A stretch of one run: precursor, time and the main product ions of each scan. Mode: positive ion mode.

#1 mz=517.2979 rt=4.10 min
515.2795,100
517.2991,92
507.4894,7
203.9706,5
369.2020,4
175.1115,4
263.1615,4

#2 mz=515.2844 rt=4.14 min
515.2813,100
115.0701,8
512.9510,7
513.3101,7
152.0680,6
456.1011,6
284.0816,6
441.1331,6
217.1192,5
138.0628,5
427.0949,5
116.8827,4
119.0836,4
268.0059,4
325.0821,4
250.0709,4
254.9713,4
297.0938,4

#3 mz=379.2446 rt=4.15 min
379.2446,100
277.1801,56
278.1806,17
147.0304,16
233.0708,16
355.1641,15
175.0751,15
335.1235,14
363.3159,13
105.0285,13
354.8459,12
130.0457,12
288.9949,11
219.1718,10
277.1424,10
201.1271,10
317.9600,9
177.1231,9

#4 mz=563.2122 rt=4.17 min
175.0382,100
297.1497,70
298.1534,26
176.0403,9
213.0492,8
110.1060,7
147.0444,5
560.2993,5
255.1025,5
289.1860,5
343.0444,5
215.0679,5
143.0840,4
336.2027,4
151.0552,4
373.0485,4

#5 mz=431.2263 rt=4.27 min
431.2241,100
245.1403,31
111.0426,29
373.1818,21
227.1270,18
187.0980,15
374.1844,12
185.0961,11
351.2439,11
390.1826,11
205.1250,10
288.1464,10
170.0812,9
176.9735,9
159.0251,9
149.1276,8
145.0515,8
169.0739,8

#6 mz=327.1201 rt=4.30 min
327.1181,100
283.1074,18
291.0807,15
281.1146,13
316.0792,11
189.0475,11
211.0896,11
203.0921,10
281.0043,10
153.0235,10
237.1200,10
180.0400,9
293.8048,9
302.9259,9
304.0894,8
267.1047,7
282.8593,7
166.0744,7

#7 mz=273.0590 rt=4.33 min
273.0608,100
257.0669,87
258.0345,26
214.0516,19
188.0713,16
203.0928,11
229.0746,11
258.0748,11
83.0121,9
191.0648,9
105.0363,9
218.0887,7
87.9332,7
155.0264,7
121.0626,6
206.0219,6
211.0558,6
240.0644,6

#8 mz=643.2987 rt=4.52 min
302.1347,100
243.0992,97
364.1515,63
244.1016,14
303.1413,13
364.1008,8
365.1511,7
324.1660,5

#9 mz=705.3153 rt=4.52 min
243.0990,100
364.1499,52
365.1457,19
244.1052,13
282.1845,6
364.0440,5
279.0339,4
225.0218,4

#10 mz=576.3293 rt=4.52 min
302.1343,100
280.1542,91
220.1329,39
281.1576,27
192.1379,24
248.1275,19
243.1026,10
247.0594,10
301.0675,10
320.1496,9
280.1112,9
529.2075,8
574.1649,8
280.0914,7
439.2332,7
232.1183,7
574.3362,7
148.1124,6

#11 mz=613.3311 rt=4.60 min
199.1117,100
595.3187,33
173.0965,25
223.1127,24
225.1264,23
613.3348,21
397.2151,21
171.0801,20
200.1149,19
157.0626,18
145.0643,18
337.1040,18
303.1381,16
184.0902,15
596.3216,15
197.0930,14
237.1299,12
519.2493,12

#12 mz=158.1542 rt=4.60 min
158.1558,100
129.0695,20
128.0621,12
131.9775,12
121.0309,11
155.0554,9
145.9463,8
126.0492,8
156.0369,8
125.0023,7
127.0534,6
92.9486,6
96.9596,4
106.9925,4

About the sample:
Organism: Citrus sinensis
MS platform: maXis 4G
Preparation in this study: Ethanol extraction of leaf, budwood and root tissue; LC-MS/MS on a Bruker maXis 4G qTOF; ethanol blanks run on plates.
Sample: setting: orchard grove; extract: ethanol; disease rating: 1; material: Roots; strain: Ruby Red scion; genotype: rootstock 897 (Cleo x Flying Dragon Trifoliate)
Study: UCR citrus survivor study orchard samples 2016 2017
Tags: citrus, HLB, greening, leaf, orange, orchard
